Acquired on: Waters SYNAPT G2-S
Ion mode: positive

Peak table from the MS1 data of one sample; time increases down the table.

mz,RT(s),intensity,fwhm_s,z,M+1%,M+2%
217.122,188,6.5e2,45,-,-,-
235.133,188,6.3e2,40,-,-,-
191.071,192,1.7e3,37,-,-,-
469.169,192,1.6e3,33,-,-,-
123.081,192,1.2e3,23,-,-,-
288.103,192,4.3e2,33,-,-,-
209.154,192,4.0e2,23,-,-,-
220.112,192,2.5e2,16,-,-,-
465.171,196,1.4e3,12,-,-,-
229.122,196,1.1e3,12,-,-,-
252.124,196,1.0e3,21,-,-,-
243.121,196,8.8e2,23,-,-,-
409.148,196,8.6e2,32,-,-,-
135.044,196,6.9e2,20,-,-,-
250.900,196,6.3e2,136,-,-,-
203.180,196,4.7e2,28,-,-,-
411.166,196,4.4e2,45,-,-,-
221.154,196,4.1e2,20,-,-,-
124.086,196,3.7e2,45,-,-,-
251.126,201,1.4e3,81,-,-,-
273.167,201,1.4e3,20,-,-,-
253.105,201,1.0e3,28,-,-,-
146.061,201,1.0e3,20,-,-,-
121.065,201,9.3e2,15,-,-,-
399.164,201,8.1e2,57,-,-,-
485.143,201,5.1e2,16,-,-,-
149.024,201,4.0e2,36,-,-,-
237.149,201,3.9e2,48,-,-,-
229.140,204,1.5e3,25,-,-,-
471.183,204,1.3e3,16,-,-,-
404.139,204,1.2e3,28,-,-,-
181.062,204,9.5e2,15,-,-,-
297.167,204,5.2e2,20,-,-,-
110.009,204,4.2e2,164,-,-,-
333.132,204,3.9e2,35,-,-,-
215.143,204,3.8e2,56,-,-,-
215.016,204,3.1e2,56,-,-,-
203.143,204,2.9e2,25,-,-,-
267.157,208,8.7e2,33,-,-,-
203.108,208,8.5e2,28,-,-,-
191.939,208,5.8e2,65,-,-,-
253.140,208,5.5e2,33,-,-,-
207.111,208,4.2e2,60,-,-,-
429.185,212,1.6e3,32,1,21,-
448.253,212,1.3e3,20,-,-,-
429.210,212,9.1e2,25,-,-,-
233.154,212,6.2e2,85,-,-,-
179.107,212,5.0e2,48,-,-,-
467.188,212,4.4e2,60,-,-,-
427.230,212,3.0e2,33,-,-,-
177.163,216,1.7e3,20,-,-,-
469.178,216,1.6e3,32,-,-,-
309.168,216,1.3e3,16,-,-,-
427.163,216,9.4e2,16,-,-,-
231.100,216,4.2e2,68,-,-,-
389.116,216,3.7e2,51,-,-,-
286.920,216,3.1e2,49,-,-,-
138.989,216,2.5e2,20,-,-,-
181.123,216,2.3e2,28,-,-,-
261.110,221,1.8e3,20,-,-,-
359.131,221,1.8e3,28,-,-,-
316.211,221,1.2e3,25,-,-,-
150.037,221,1.2e3,28,-,-,-
136.931,221,1.0e3,168,-,-,-
371.167,221,5.6e2,23,-,-,-
424.166,221,4.5e2,45,-,-,-
237.934,224,5.1e2,172,-,-,-
173.983,224,3.0e2,33,-,-,-
355.136,224,2.5e2,15,-,-,-
173.079,229,8.0e2,138,-,-,-
271.152,232,1.7e3,28,-,-,-
405.112,232,1.6e3,16,-,-,-
121.102,232,1.5e3,36,-,-,-
229.082,232,1.4e3,36,-,-,-
269.136,232,1.4e3,20,-,-,-
313.161,232,1.0e3,20,-,-,-
497.124,232,9.0e2,25,-,-,-
165.055,232,8.8e2,16,-,-,-
123.117,232,8.4e2,16,-,-,-
131.951,232,6.5e2,93,-,-,-
435.196,232,6.4e2,28,-,-,-
179.069,232,5.3e2,35,-,-,-
335.146,232,5.1e2,51,-,-,-
192.948,232,4.6e2,76,-,-,-
219.100,232,3.2e2,23,-,-,-
152.985,232,3.2e2,33,-,-,-
423.126,236,1.3e3,28,-,-,-
189.091,236,1.2e3,36,-,-,-
443.154,236,9.7e2,40,-,-,-
103.054,236,9.7e2,15,-,-,-
408.134,236,6.1e2,61,-,-,-
277.140,236,5.4e2,49,-,-,-
177.091,236,4.6e2,25,-,-,-
214.917,236,4.1e2,53,-,-,-
278.118,240,6.8e2,28,-,-,-
309.937,240,3.8e2,64,-,-,-
159.029,240,2.5e2,20,-,-,-
125.986,244,1.5e3,295,-,-,-
117.960,244,5.0e2,61,-,-,-
279.121,244,3.8e2,36,-,-,-
